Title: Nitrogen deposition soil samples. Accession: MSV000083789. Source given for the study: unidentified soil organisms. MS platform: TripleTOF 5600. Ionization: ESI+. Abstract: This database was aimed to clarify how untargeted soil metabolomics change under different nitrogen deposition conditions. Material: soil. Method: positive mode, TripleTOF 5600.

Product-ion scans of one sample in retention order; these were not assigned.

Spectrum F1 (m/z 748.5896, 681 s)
tall (above 25% of base peak): m/z 667.604	703.628	685.609
medium (5-25%): m/z 748.596	385.333	551.502	386.338	402.355	403.362	327.290

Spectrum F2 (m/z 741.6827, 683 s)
tall (above 25% of base peak): m/z 646.630	682.653	723.672
medium (5-25%): m/z 382.390	664.655	723.714	442.398	401.356	442.419	381.384

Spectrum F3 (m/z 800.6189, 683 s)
tall (above 25% of base peak): m/z 665.597	701.619	683.611	800.614	401.351
medium (5-25%): m/z 384.329	339.289	603.542	184.074	621.544

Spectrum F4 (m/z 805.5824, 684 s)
tall (above 25% of base peak): m/z 805.584
medium (5-25%): m/z 792.584
short (below 5%): m/z 523.356	792.566	702.612	283.020	578.536	523.457	313.281	792.612

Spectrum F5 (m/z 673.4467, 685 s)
tall (above 25% of base peak): m/z 373.321	615.502	655.611	615.479	80.949	637.598	105.069	147.077	401.352	358.308

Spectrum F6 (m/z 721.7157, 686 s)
tall (above 25% of base peak): m/z 668.607	704.628	703.726	686.617	386.332
medium (5-25%): m/z 703.694	401.353	439.463	404.360	403.374

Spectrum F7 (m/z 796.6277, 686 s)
tall (above 25% of base peak): m/z 668.607	796.637	761.617	537.493
medium (5-25%): m/z 778.628	738.608	616.556	262.245

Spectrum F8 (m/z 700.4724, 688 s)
tall (above 25% of base peak): m/z 665.594	615.490	384.327	683.611	401.355
medium (5-25%): m/z 682.620	664.582	641.596	664.612	537.490

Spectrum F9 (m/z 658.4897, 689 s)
tall (above 25% of base peak): m/z 640.581	358.309	359.311	641.592
medium (5-25%): m/z 375.337	385.326	402.353	376.342	384.320	227.200

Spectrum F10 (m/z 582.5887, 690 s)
tall (above 25% of base peak): m/z 564.534	282.281	278.283	537.536
medium (5-25%): m/z 546.535	546.513	299.303	537.517	534.507	281.296

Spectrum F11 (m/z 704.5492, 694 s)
tall (above 25% of base peak): m/z 669.617	668.605	687.629	704.555	386.338	387.344
medium (5-25%): m/z 385.326	403.359	402.356	686.609

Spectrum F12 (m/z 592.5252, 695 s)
tall (above 25% of base peak): m/z 592.520	574.563
medium (5-25%): m/z 574.596

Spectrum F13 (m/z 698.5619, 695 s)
tall (above 25% of base peak): m/z 619.513	416.388	680.615
medium (5-25%): m/z 332.300	374.339	662.590	662.621	577.473	663.572	80.050

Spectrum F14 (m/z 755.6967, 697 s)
tall (above 25% of base peak): m/z 646.635	737.692	682.650	456.421
medium (5-25%): m/z 682.691	382.394	473.452	664.637	682.621	755.703

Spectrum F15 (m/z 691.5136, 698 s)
tall (above 25% of base peak): m/z 151.062	691.513

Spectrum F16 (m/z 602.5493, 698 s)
tall (above 25% of base peak): m/z 602.546
medium (5-25%): m/z 585.438	585.416	89.064
short (below 5%): m/z 245.048

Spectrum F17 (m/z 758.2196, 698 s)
tall (above 25% of base peak): m/z 758.223	281.052	503.107	429.086
medium (5-25%): m/z 341.017	355.071	221.083	147.066	415.033
short (below 5%): m/z 326.965

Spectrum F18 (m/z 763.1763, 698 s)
tall (above 25% of base peak): m/z 763.167	283.050	281.056	668.596	667.592	341.022	508.120	431.076	359.059	221.092

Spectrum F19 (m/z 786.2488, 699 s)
tall (above 25% of base peak): m/z 786.257
medium (5-25%): m/z 102.128	669.645	395.167	669.598
short (below 5%): m/z 46.067	311.278	404.361	396.178	123.099

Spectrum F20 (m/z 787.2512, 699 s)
tall (above 25% of base peak): m/z 787.243	102.129
medium (5-25%): m/z 668.570	666.628	593.397	705.595	769.601	330.282	46.069

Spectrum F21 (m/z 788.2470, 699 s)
tall (above 25% of base peak): m/z 591.533	327.289	339.288
medium (5-25%): m/z 703.632	693.633	729.650	788.242	609.548	701.631	401.346

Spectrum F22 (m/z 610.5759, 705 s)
tall (above 25% of base peak): m/z 355.068	356.067	592.569	578.542	267.000	281.050	267.994	221.082
medium (5-25%): m/z 325.280	228.233

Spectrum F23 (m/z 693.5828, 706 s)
tall (above 25% of base peak): m/z 437.341	675.665	381.387	676.532
medium (5-25%): m/z 675.693	648.650	411.435	675.572	648.661	578.558

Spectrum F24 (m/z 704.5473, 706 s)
tall (above 25% of base peak): m/z 669.619	668.609	386.334
medium (5-25%): m/z 385.327	402.363	687.617	388.346	403.360	387.352	404.368

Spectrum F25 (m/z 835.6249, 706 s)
tall (above 25% of base peak): m/z 704.636	195.036	835.637
medium (5-25%): m/z 386.336	835.615

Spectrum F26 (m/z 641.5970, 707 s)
tall (above 25% of base peak): m/z 641.588	386.338	358.304	105.070	375.337
medium (5-25%): m/z 403.364

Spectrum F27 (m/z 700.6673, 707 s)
tall (above 25% of base peak): m/z 665.598	641.594	700.663	384.326	401.353	386.342	358.310
medium (5-25%): m/z 683.607	403.367	375.338

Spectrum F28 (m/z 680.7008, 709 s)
tall (above 25% of base peak): m/z 621.621	645.624	663.638	381.382
medium (5-25%): m/z 645.658	663.459	551.323	100.113	364.356	355.368

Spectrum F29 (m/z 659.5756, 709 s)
tall (above 25% of base peak): m/z 642.596	387.343	359.316
medium (5-25%): m/z 386.341	358.307	404.371	376.344	641.597	403.372	105.070

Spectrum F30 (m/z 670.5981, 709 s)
tall (above 25% of base peak): m/z 652.578	670.591	387.345	616.558	359.307
medium (5-25%): m/z 280.261	602.545	634.559	386.335	388.352
